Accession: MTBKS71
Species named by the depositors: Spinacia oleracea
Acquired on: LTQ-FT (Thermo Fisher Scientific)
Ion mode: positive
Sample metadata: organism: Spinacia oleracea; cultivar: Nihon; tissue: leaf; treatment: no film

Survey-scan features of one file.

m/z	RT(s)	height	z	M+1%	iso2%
552.831	436	2.3e4	-	-	-
691.033	436	2.2e4	-	-	-
789.748	436	1.9e4	-	-	-
571.236	436	1.7e4	-	-	-
425.259	436	1.7e4	-	-	-
502.575	436	1.6e4	-	-	-
460.695	436	1.6e4	-	-	-
829.284	436	1.5e4	1	40	-
691.040	436	1.5e4	-	-	-
249.206	436	9.1e3	-	-	-
614.254	437	2.7e4	-	-	-
394.884	437	1.8e4	-	-	-
368.559	437	1.3e4	-	-	-
1027.383	437	1.2e4	-	-	-
345.525	437	9.8e3	-	-	-
339.093	439	2.2e4	-	-	-
394.896	439	2.0e4	-	-	-
425.270	439	1.9e4	-	-	-
921.395	439	1.9e4	-	-	-
667.161	439	1.9e4	-	-	-
460.709	439	1.9e4	-	-	-
177.039	439	1.5e4	-	-	-
345.531	439	7.9e3	-	-	-
662.215	439	7.4e3	-	-	-
614.237	441	1.2e4	-	-	-
394.869	441	7.2e3	-	-	-
502.564	441	7.0e3	-	-	-
789.770	442	2.5e4	-	-	-
394.891	444	1.5e4	-	-	-
425.276	446	1.1e4	-	-	-
541.282	446	1.1e4	-	-	-
614.284	448	1.9e4	-	-	-
691.067	448	1.9e4	-	-	-
342.140	448	1.8e4	-	-	-
691.077	448	1.7e4	-	-	-
552.857	448	1.7e4	-	-	-
789.787	448	1.5e4	-	-	-
614.293	448	1.5e4	-	-	-
789.800	448	1.3e4	-	-	-
552.865	448	1.2e4	-	-	-
460.715	448	1.2e4	-	-	-
1218.778	448	1.0e4	1	53	-
368.574	448	8.2e3	-	-	-
502.597	450	1.2e4	-	-	-
425.279	450	1.1e4	-	-	-
540.947	454	1.7e4	-	-	-
350.117	454	1.3e4	-	-	-
308.001	454	8.2e3	-	-	-
552.836	456	1.1e4	-	-	-
609.266	456	1.0e4	-	-	-
531.065	456	9.9e3	-	-	-
921.380	456	8.5e3	-	-	-
691.050	457	1.9e4	-	-	-
614.263	457	1.4e4	-	-	-
1105.648	457	9.0e3	-	-	-
981.475	457	7.8e3	-	-	-
263.017	459	1.0e4	-	-	-
363.996	459	7.6e3	-	-	-
541.282	465	7.0e3	3	58	-
379.039	467	1.5e4	-	-	-
691.024	467	1.4e4	-	-	-
1139.655	467	1.3e4	-	-	-
614.244	467	1.2e4	-	-	-
552.821	467	1.1e4	-	-	-
789.742	467	9.4e3	-	-	-
394.876	467	8.8e3	-	-	-
460.688	467	8.3e3	-	-	-
425.250	467	8.1e3	-	-	-
502.567	467	7.6e3	-	-	-
350.117	474	1.5e4	-	-	-
394.895	474	7.4e3	-	-	-
921.396	476	7.1e3	-	-	-
691.079	478	1.3e4	-	-	-
614.292	478	1.3e4	-	-	-
552.866	478	1.1e4	-	-	-
425.283	478	8.0e3	-	-	-
460.723	478	7.4e3	-	-	-
611.288	480	1.3e4	-	-	-
363.996	480	9.0e3	-	-	-
691.032	488	8.6e3	-	-	-
614.258	488	8.4e3	-	-	-
308.091	492	1.2e4	-	-	-
691.069	499	9.6e3	-	-	-
552.853	499	8.5e3	-	-	-
540.948	503	1.8e4	-	-	-
691.060	509	1.1e4	-	-	-
236.184	509	8.4e3	-	-	-
540.613	512	2.3e4	-	-	-
394.909	512	8.0e3	-	-	-
1105.703	512	7.5e3	-	-	-
425.286	512	7.5e3	-	-	-
691.084	514	1.3e4	-	-	-
614.301	514	1.2e4	-	-	-
552.872	514	9.7e3	-	-	-
502.612	514	8.0e3	-	-	-
460.729	514	7.0e3	-	-	-
691.074	518	1.4e4	-	-	-
614.290	518	1.2e4	-	-	-
552.864	518	1.1e4	-	-	-
394.903	518	8.6e3	-	-	-
